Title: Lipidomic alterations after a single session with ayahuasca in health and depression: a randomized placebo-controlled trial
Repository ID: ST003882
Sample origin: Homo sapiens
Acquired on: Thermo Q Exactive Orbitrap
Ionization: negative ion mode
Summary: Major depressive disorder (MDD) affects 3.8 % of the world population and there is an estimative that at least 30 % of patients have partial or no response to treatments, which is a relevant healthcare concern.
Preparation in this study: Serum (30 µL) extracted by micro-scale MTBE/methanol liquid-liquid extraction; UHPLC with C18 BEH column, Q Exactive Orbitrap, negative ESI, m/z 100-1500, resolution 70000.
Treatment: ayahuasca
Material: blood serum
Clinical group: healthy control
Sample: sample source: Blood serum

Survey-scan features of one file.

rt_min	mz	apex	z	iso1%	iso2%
2.75	129.0194	8.7e4	-	-	-
2.75	213.1134	7.0e4	-	-	-
2.76	141.0112	2.8e5	-	-	-
2.76	140.9722	1.4e5	-	-	-
2.76	172.9503	8.9e4	-	-	-
2.76	154.9951	6.7e4	-	-	-
2.76	122.0248	6.5e4	-	-	-
2.77	183.0047	7.4e4	-	-	-
2.77	229.1079	6.9e4	-	-	-
2.77	243.1601	6.9e4	-	-	-
2.77	415.8868	6.6e4	-	-	-
2.79	371.1705	6.2e4	-	-	-
2.81	136.9360	7.2e4	-	-	-
2.82	572.8054	1.5e5	-	-	-
2.82	339.2903	6.6e4	-	-	-
2.84	392.9063	3.6e5	-	-	-
2.85	229.1444	8.0e4	-	-	-
2.85	374.9487	7.2e4	-	-	-
2.86	357.1919	7.4e4	-	-	-
2.86	258.9162	6.8e4	-	-	-
2.87	430.8355	1.7e5	-	-	-
2.87	508.8126	1.1e5	-	-	-
2.87	300.9121	8.1e4	-	-	-
2.87	376.9439	7.2e4	-	-	-
2.87	474.9080	6.5e4	-	-	-
2.89	332.8839	1.3e5	-	-	-
2.89	172.9656	8.7e4	-	-	-
2.90	494.8280	1.0e5	1	38	-
2.94	448.8462	1.0e5	-	-	-
2.94	235.9210	7.0e4	-	-	-
2.95	375.2208	2.7e5	-	-	-
2.96	361.2360	2.8e5	1	21	-
2.96	312.8989	2.6e5	1	17	-
2.97	141.0121	2.1e5	-	-	-
2.97	334.9928	8.4e4	-	-	-
2.99	311.9016	3.8e5	-	-	-
2.99	350.8501	7.6e4	-	-	-
3.00	452.2941	7.5e4	-	-	-
3.01	141.0112	2.5e5	-	-	-
3.01	140.9726	1.2e5	-	-	-
3.01	146.9603	1.2e5	-	-	-
3.02	435.8609	1.4e5	-	-	-
3.02	141.0244	1.1e5	-	-	-
3.02	290.8834	7.5e4	-	-	-
3.03	371.8682	1.9e5	-	-	-
3.03	452.8727	8.3e4	-	-	-
3.03	155.0082	6.4e4	-	-	-
3.05	524.2777	7.4e4	-	-	-
3.06	343.1759	6.3e4	-	-	-
3.07	431.8350	7.8e4	-	-	-
3.07	414.8719	6.9e4	-	-	-
3.08	125.9000	1.1e5	-	-	-
3.08	352.8570	8.0e4	-	-	-
3.10	393.9042	1.7e5	-	-	-
3.10	290.9059	9.6e4	-	-	-
3.11	329.2487	1.0e5	-	-	-
3.11	470.8851	8.6e4	-	-	-
3.11	275.9713	7.4e4	-	-	-
3.11	396.1463	7.0e4	-	-	-
3.12	167.0713	7.3e4	-	-	-
3.13	337.1427	1.2e5	-	-	-
3.13	171.0663	7.8e4	-	-	-
3.15	347.1715	1.7e5	-	-	-
3.15	142.9098	6.9e4	-	-	-
3.15	141.0264	6.6e4	-	-	-
3.15	146.9186	6.2e4	-	-	-
3.16	141.0115	2.0e5	-	-	-
3.16	169.1234	9.9e4	-	-	-
3.17	328.9589	2.5e5	-	-	-
3.17	372.8653	1.6e5	-	-	-
3.17	293.9455	1.0e5	-	-	-
3.17	172.9656	8.2e4	-	-	-
3.18	347.8782	1.1e5	-	-	-
3.18	274.8795	7.2e4	-	-	-
3.18	259.1188	6.4e4	-	-	-
3.20	278.0007	2.7e5	-	-	-
3.20	141.0620	1.3e5	-	-	-
3.20	125.9001	1.0e5	-	-	-
3.20	547.8627	9.1e4	-	-	-
3.20	231.0873	6.4e4	-	-	-
3.21	345.1553	6.3e4	-	-	-
3.22	188.8976	2.0e5	-	-	-
3.22	146.9603	1.2e5	-	-	-
3.22	140.9735	1.1e5	-	-	-
3.22	489.2477	8.3e4	-	-	-
3.22	493.3384	6.8e4	-	-	-
3.23	500.2780	1.8e5	-	-	-
3.23	355.0106	7.7e4	-	-	-
3.23	223.7984	7.2e4	-	-	-
3.23	521.2375	6.2e4	-	-	-
3.24	141.0113	2.5e5	-	-	-
3.24	217.0124	2.2e5	-	-	-
3.27	236.9531	1.3e5	-	-	-
3.27	131.0350	7.3e4	-	-	-
3.28	146.9601	1.3e5	-	-	-
3.28	220.0107	7.0e4	-	-	-
3.28	259.1553	6.6e4	-	-	-
3.29	140.9722	1.2e5	-	-	-
3.29	356.9767	1.0e5	-	-	-
3.29	468.3082	9.1e4	-	-	-
